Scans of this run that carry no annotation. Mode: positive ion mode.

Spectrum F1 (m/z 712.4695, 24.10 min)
mzs = { 90.9760, 129.9875, 226.9508, 265.9610, 304.9739, 646.4329, 678.4592, 678.9615, 679.4619, 679.9633, 712.4722 };
intensities = { 3, 6, 3, 11, 5, 6, 32, 24, 12, 4, 100 };

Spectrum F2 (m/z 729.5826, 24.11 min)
mzs = { 678.4619, 678.9611, 685.4345, 686.4379, 687.4407, 688.4436, 729.5841 };
intensities = { 4, 4, 5, 44, 15, 3, 100 };

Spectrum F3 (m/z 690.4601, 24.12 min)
mzs = { 309.2788, 687.9649, 688.4446, 690.4583 };
intensities = { 2, 3, 5, 100 };

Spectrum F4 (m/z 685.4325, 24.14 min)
mzs = { 129.9872, 683.4802, 685.4335 };
intensities = { 1, 1, 100 };

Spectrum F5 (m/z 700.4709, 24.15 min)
mzs = { 90.9764, 226.9512, 362.9258, 668.4435, 668.9470, 669.4488, 698.4479, 698.4816, 698.9515, 700.4710 };
intensities = { 3, 3, 2, 7, 5, 2, 3, 2, 5, 100 };

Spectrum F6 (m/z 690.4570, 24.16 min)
mzs = { 309.2789, 656.4468, 687.9677, 688.4645, 690.4587 };
intensities = { 2, 2, 6, 4, 100 };

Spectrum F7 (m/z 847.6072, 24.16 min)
mzs = { 90.9769, 226.9514, 847.6096 };
intensities = { 4, 15, 100 };

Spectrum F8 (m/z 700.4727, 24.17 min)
mzs = { 226.9509, 309.2776, 668.4448, 668.9448, 669.4500, 698.4518, 698.4846, 698.9536, 700.4720 };
intensities = { 1, 2, 5, 3, 1, 2, 2, 2, 100 };

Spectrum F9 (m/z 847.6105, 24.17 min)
mzs = { 90.9766, 158.9647, 226.9518, 847.6097 };
intensities = { 6, 3, 16, 100 };

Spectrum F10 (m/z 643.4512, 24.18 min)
mzs = { 90.9768, 575.4635, 576.4665, 577.4722 };
intensities = { 19, 100, 38, 9 };

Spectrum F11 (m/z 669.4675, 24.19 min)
mzs = { 90.9767, 601.4783, 602.4812, 603.4841 };
intensities = { 17, 100, 43, 9 };

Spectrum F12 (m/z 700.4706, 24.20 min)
mzs = { 309.2791, 668.4456, 668.9423, 698.4493, 698.4842, 700.4713 };
intensities = { 1, 3, 1, 3, 3, 100 };

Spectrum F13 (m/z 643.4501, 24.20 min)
mzs = { 90.9764, 575.4630, 576.4661, 577.4694 };
intensities = { 18, 100, 35, 8 };

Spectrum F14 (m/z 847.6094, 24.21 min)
mzs = { 90.9762, 226.9506, 847.6096 };
intensities = { 6, 13, 100 };

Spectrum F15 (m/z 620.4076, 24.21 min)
mzs = { 617.9391, 618.4435, 620.4090 };
intensities = { 2, 2, 100 };

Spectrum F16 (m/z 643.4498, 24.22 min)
mzs = { 90.9764, 575.4635, 576.4666, 577.4709 };
intensities = { 19, 100, 40, 7 };

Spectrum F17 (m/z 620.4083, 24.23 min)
mzs = { 550.4519, 617.9414, 620.4088 };
intensities = { 3, 2, 100 };

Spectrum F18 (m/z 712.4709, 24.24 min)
mzs = { 90.9765, 309.2779, 575.4634, 576.4662, 709.9807, 712.4716 };
intensities = { 2, 3, 17, 6, 2, 100 };

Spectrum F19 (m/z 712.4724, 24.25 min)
mzs = { 90.9766, 309.2773, 575.4638, 576.4669, 577.4713, 709.9796, 710.4802, 712.4721 };
intensities = { 2, 2, 16, 6, 2, 4, 2, 100 };

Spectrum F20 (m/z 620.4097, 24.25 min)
mzs = { 550.4486, 617.9442, 620.4099 };
intensities = { 2, 2, 100 };

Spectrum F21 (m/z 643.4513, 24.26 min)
mzs = { 90.9767, 575.4637, 576.4678, 577.4711 };
intensities = { 15, 100, 34, 5 };

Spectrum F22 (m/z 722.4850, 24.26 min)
mzs = { 309.2792, 690.4581, 690.9608, 691.4633, 720.4589, 720.9642, 722.4847 };
intensities = { 3, 8, 5, 2, 7, 7, 100 };

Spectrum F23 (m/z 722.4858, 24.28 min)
mzs = { 309.2791, 690.4587, 690.9598, 691.4623, 720.4621, 720.9665, 722.4847 };
intensities = { 2, 4, 1, 1, 3, 3, 100 };

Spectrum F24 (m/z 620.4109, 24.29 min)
mzs = { 617.9434, 620.4096 };
intensities = { 2, 100 };

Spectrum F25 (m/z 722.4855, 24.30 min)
mzs = { 309.2798, 690.4608, 690.9615, 720.4639, 720.9637, 722.4857 };
intensities = { 1, 2, 1, 3, 2, 100 };

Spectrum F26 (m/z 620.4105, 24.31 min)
mzs = { 617.9451, 620.4092 };
intensities = { 2, 100 };

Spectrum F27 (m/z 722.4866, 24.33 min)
mzs = { 129.9878, 589.4803, 690.4556, 690.9595, 720.4614, 720.9663, 722.4855 };
intensities = { 2, 5, 3, 2, 5, 4, 100 };

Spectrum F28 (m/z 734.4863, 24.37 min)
mzs = { 309.2786, 734.4854 };
intensities = { 3, 100 };

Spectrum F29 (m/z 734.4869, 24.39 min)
mzs = { 731.9891, 734.4839 };
intensities = { 5, 100 };

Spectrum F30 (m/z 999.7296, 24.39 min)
mzs = { 226.9523, 999.7288 };
intensities = { 7, 100 };

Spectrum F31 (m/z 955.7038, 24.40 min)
mzs = { 90.9761, 226.9508, 955.7029 };
intensities = { 3, 4, 100 };

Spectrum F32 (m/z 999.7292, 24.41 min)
mzs = { 226.9499, 999.7297 };
intensities = { 5, 100 };

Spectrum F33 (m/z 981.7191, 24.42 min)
mzs = { 90.9761, 129.9878, 981.7169 };
intensities = { 3, 4, 100 };

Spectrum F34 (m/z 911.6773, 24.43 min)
mzs = { 265.9615, 911.6769 };
intensities = { 3, 100 };

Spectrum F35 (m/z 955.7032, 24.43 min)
mzs = { 90.9767, 955.7043 };
intensities = { 4, 100 };

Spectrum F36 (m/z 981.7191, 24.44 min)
mzs = { 265.9643, 981.7195 };
intensities = { 3, 100 };

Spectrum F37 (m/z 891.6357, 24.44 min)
mzs = { 891.6360 };
intensities = { 100 };

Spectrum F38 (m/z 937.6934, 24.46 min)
mzs = { 226.9504, 937.6938 };
intensities = { 2, 100 };

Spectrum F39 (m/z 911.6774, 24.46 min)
mzs = { 911.6777 };
intensities = { 100 };

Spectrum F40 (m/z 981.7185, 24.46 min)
mzs = { 90.9761, 981.7189 };
intensities = { 3, 100 };

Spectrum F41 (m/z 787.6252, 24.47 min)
mzs = { 90.9769, 226.9520, 787.6251 };
intensities = { 3, 3, 100 };

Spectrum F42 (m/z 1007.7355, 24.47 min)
mzs = { 1007.7346 };
intensities = { 100 };

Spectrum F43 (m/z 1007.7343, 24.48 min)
mzs = { 1007.7336 };
intensities = { 100 };

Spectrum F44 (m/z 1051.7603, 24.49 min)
mzs = { 129.9877, 771.5211, 1051.7598 };
intensities = { 2, 2, 100 };

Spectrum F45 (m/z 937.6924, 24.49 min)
mzs = { 226.9509, 265.9622, 937.6931 };
intensities = { 2, 2, 100 };

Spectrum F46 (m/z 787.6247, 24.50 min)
mzs = { 226.9522, 787.6245 };
intensities = { 5, 100 };

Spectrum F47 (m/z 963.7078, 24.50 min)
mzs = { 963.7083 };
intensities = { 100 };

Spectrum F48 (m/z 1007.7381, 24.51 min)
mzs = { 1007.7353 };
intensities = { 100 };

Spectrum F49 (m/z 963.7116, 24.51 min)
mzs = { 963.7092 };
intensities = { 100 };

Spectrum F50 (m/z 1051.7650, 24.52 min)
mzs = { 1051.7607 };
intensities = { 100 };

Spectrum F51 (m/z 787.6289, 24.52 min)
mzs = { 226.9507, 787.6263 };
intensities = { 8, 100 };

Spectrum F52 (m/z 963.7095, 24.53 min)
mzs = { 961.6927, 963.7084 };
intensities = { 1, 100 };

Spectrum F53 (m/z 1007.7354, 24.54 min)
mzs = { 1007.7342 };
intensities = { 100 };

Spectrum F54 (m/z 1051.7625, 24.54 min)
mzs = { 769.5018, 771.5190, 1051.7600 };
intensities = { 2, 2, 100 };

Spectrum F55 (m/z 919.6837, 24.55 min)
mzs = { 226.9524, 919.6810 };
intensities = { 4, 100 };

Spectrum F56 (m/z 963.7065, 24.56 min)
mzs = { 963.7065 };
intensities = { 100 };

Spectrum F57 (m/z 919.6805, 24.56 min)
mzs = { 919.6810 };
intensities = { 100 };

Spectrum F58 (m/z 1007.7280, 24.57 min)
mzs = { 1007.7339 };
intensities = { 100 };

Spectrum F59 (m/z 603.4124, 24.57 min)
mzs = { 226.9518, 265.9616, 603.4131 };
intensities = { 2, 6, 100 };

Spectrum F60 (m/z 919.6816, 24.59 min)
mzs = { 226.9501, 265.9614, 919.6822 };
intensities = { 1, 1, 100 };

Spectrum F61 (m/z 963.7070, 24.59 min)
mzs = { 265.9630, 961.6829, 963.7075 };
intensities = { 1, 1, 100 };

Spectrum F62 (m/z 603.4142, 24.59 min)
mzs = { 226.9514, 265.9626, 603.4144 };
intensities = { 3, 5, 100 };

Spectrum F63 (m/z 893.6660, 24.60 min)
mzs = { 129.9873, 226.9511, 265.9630, 891.6349, 893.6674 };
intensities = { 5, 7, 11, 4, 100 };

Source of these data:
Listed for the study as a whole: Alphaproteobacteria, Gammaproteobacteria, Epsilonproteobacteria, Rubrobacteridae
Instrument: maXis
Run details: method: C18 reversed phase, positive ESI, maXis QToF; extract: acetone extract of biomass; material: bacterial cells
Study: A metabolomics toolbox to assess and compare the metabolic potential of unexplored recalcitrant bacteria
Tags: recalcitrant bacteria, marine bacteria, soil bacteria, novel bacteria species
Repository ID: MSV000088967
